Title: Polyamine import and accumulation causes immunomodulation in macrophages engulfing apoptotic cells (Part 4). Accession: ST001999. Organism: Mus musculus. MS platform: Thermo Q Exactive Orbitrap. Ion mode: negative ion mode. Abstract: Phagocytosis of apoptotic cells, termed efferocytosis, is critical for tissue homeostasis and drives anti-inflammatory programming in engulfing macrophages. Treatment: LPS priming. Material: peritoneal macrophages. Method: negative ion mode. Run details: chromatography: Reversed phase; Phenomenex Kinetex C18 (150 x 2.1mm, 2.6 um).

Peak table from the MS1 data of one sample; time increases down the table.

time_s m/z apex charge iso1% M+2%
119 834.528 1.2e4 - - -
119 361.278 1.1e4 - - -
119 294.179 7.6e4 - - -
119 810.528 3.2e4 1 40 -
119 405.267 2.9e4 - - -
119 367.160 1.6e4 - - -
120 836.543 1.3e4 1 61 -
120 405.304 1.1e4 - - -
120 786.529 2.2e4 1 47 -
120 286.202 2.0e4 - - -
120 237.149 1.5e4 - - -
121 136.890 1.5e5 - - -
121 223.028 1.1e5 - - -
121 240.058 8.8e4 - - -
121 241.056 6.6e4 - - -
121 465.304 2.2e4 - - -
121 224.027 1.5e4 - - -
121 285.065 1.3e4 - - -
121 116.924 1.5e4 - - -
121 520.393 1.2e4 - - -
122 137.890 1.5e4 - - -
122 160.955 1.2e4 - - -
122 395.244 6.7e3 - - -
123 313.238 1.3e4 - - -
123 243.196 7.3e3 - - -
123 227.165 1.3e5 - - -
123 106.047 8.4e3 - - -
124 867.517 2.8e4 - - -
124 445.200 1.5e4 - - -
124 207.138 1.4e4 - - -
124 191.107 1.2e4 - - -
124 473.217 1.3e4 - - -
125 843.517 2.6e4 - - -
125 211.133 2.2e4 - - -
125 169.122 1.5e4 - - -
125 107.060 5.6e3 - - -
126 869.533 1.9e4 1 66 -
126 109.050 7.0e3 - - -
126 242.104 6.1e3 - - -
126 135.074 5.7e3 - - -
128 313.078 1.4e4 - - -
128 253.084 6.7e3 - - -
129 253.120 6.6e3 - - -
129 533.351 6.4e3 - - -
129 162.085 5.4e3 - - -
129 171.138 1.4e5 1 11 -
129 226.092 6.2e3 - - -
129 246.099 5.9e3 - - -
130 106.046 8.9e3 - - -
131 271.228 1.1e4 - - -
131 244.083 7.9e3 - - -
131 153.867 5.8e3 - - -
131 97.027 6.8e3 - - -
132 269.212 1.4e4 - - -
132 194.097 1.1e4 - - -
132 170.071 1.0e4 - - -
132 161.099 8.4e3 - - -
132 282.110 8.0e3 - - -
132 140.034 7.2e3 - - -
132 174.886 6.6e3 - - -
132 92.010 3.4e4 - - -
132 341.174 2.2e4 - - -
132 147.074 8.0e3 - - -
132 253.084 7.4e3 - - -
132 92.926 6.8e3 - - -
133 233.154 2.6e4 - - -
134 89.994 1.7e4 - - -
134 76.002 1.0e4 - - -
134 185.154 3.1e4 - - -
134 125.993 1.4e4 - - -
134 179.093 1.1e4 - - -
134 185.070 9.6e3 - - -
134 81.003 9.6e3 - - -
134 253.120 8.9e3 - - -
134 157.060 7.1e3 - - -
134 259.095 9.6e3 - - -
134 212.068 9.4e3 - - -
135 165.985 2.0e4 - - -
135 123.006 1.3e4 - - -
135 133.027 1.0e4 - - -
135 91.012 9.2e3 - - -
135 291.111 8.9e3 - - -
135 207.088 7.9e3 - - -
135 444.244 1.7e4 - - -
135 85.998 1.3e4 - - -
135 162.049 9.5e3 - - -
135 190.036 9.2e3 - - -
135 125.017 8.9e3 - - -
136 116.931 1.8e4 - - -
136 241.120 1.5e4 - - -
136 190.061 1.5e4 - - -
136 525.200 1.3e4 - - -
136 293.126 1.2e4 - - -
136 119.007 8.8e3 - - -
136 306.199 8.7e3 - - -
136 145.027 8.6e3 - - -
136 267.111 8.1e3 - - -
136 445.238 2.4e4 - - -
136 108.046 2.1e4 - - -
136 118.023 1.0e4 - - -
136 158.010 9.6e3 - - -
136 182.949 9.2e3 - - -
136 174.886 8.4e3 - - -
136 443.241 5.8e4 - - -
136 118.013 1.1e4 - - -
137 205.159 5.8e4 - - -
137 114.006 1.1e4 - - -
137 226.109 1.2e4 - - -
137 137.022 1.1e4 - - -
137 202.036 1.0e4 - - -
137 209.057 1.0e4 - - -
137 176.065 9.8e3 - - -
137 246.099 8.4e3 - - -
138 533.406 4.1e4 - - -
138 114.008 1.8e4 - - -
138 99.007 1.4e4 - - -
138 192.052 1.1e4 - - -
138 172.025 1.1e4 - - -
138 220.083 1.0e4 - - -
138 169.061 9.6e3 - - -
138 242.104 8.7e3 - - -
138 116.924 3.6e4 - - -
138 151.069 1.2e4 - - -
138 235.073 8.7e3 - - -
138 148.033 8.4e3 - - -
139 199.169 9.5e4 - - -
140 192.088 1.1e4 - - -
140 67.000 1.1e4 - - -
140 140.024 1.0e4 - - -
140 97.027 1.0e4 - - -
140 137.082 8.5e3 - - -
140 297.243 2.5e4 - - -
140 81.008 1.4e4 - - -
140 150.049 1.4e4 - - -
140 329.288 1.3e4 - - -
140 118.023 1.2e4 - - -
140 147.055 1.2e4 - - -
140 132.899 1.2e4 - - -
140 299.259 1.2e4 - - -
140 361.278 1.2e4 - - -
140 179.020 1.0e4 - - -
140 133.003 1.0e4 - - -
140 165.004 9.8e3 - - -
140 195.067 9.7e3 - - -
141 217.072 1.1e4 - - -
141 122.011 1.1e4 - - -
141 114.008 1.8e4 - - -
141 174.085 1.1e4 - - -
141 213.052 9.9e3 - - -
142 168.999 1.3e4 - - -
142 193.036 9.9e3 - - -
142 122.023 9.6e3 - - -
142 125.009 8.2e3 - - -
142 391.305 3.7e4 - - -
142 139.025 1.5e4 - - -
142 372.293 8.9e3 - - -
143 116.923 3.9e4 - - -
143 116.923 3.3e4 - - -
143 152.009 1.3e4 - - -
143 216.052 1.2e4 - - -
143 142.015 2.0e4 - - -
143 129.032 1.5e4 - - -
143 158.010 1.1e4 - - -
143 154.040 1.1e4 - - -
143 209.057 1.1e4 - - -
143 131.024 7.6e3 - - -
143 239.068 1.2e4 - - -
143 91.012 9.8e3 - - -
143 389.335 9.5e3 - - -
144 139.069 1.2e4 - - -
144 99.924 2.4e4 - - -
144 162.049 1.4e4 - - -
144 140.938 1.3e4 - - -
144 108.046 2.5e4 - - -
144 207.088 1.1e4 - - -
144 132.899 9.7e3 - - -
144 195.067 9.0e3 - - -
144 214.084 8.4e3 - - -
145 362.286 2.7e4 - - -
145 534.408 1.9e4 - - -
145 108.008 1.4e4 - - -
145 124.026 1.2e4 - - -
145 107.060 9.5e3 - - -
145 257.115 1.4e4 - - -
145 132.006 1.3e4 - - -
145 377.299 1.2e4 - - -
145 168.030 1.2e4 - - -
145 102.001 1.1e4 - - -
146 213.185 5.1e4 - - -
146 153.040 1.3e4 - - -
146 182.949 1.2e4 - - -
146 469.283 1.1e4 - - -
146 201.052 9.9e3 - - -
146 153.991 9.0e3 - - -
146 205.965 8.6e3 - - -
146 209.057 1.1e4 - - -
146 159.049 1.5e4 - - -
146 305.126 1.4e4 - - -
146 192.052 1.3e4 - - -
146 136.033 9.9e3 - - -
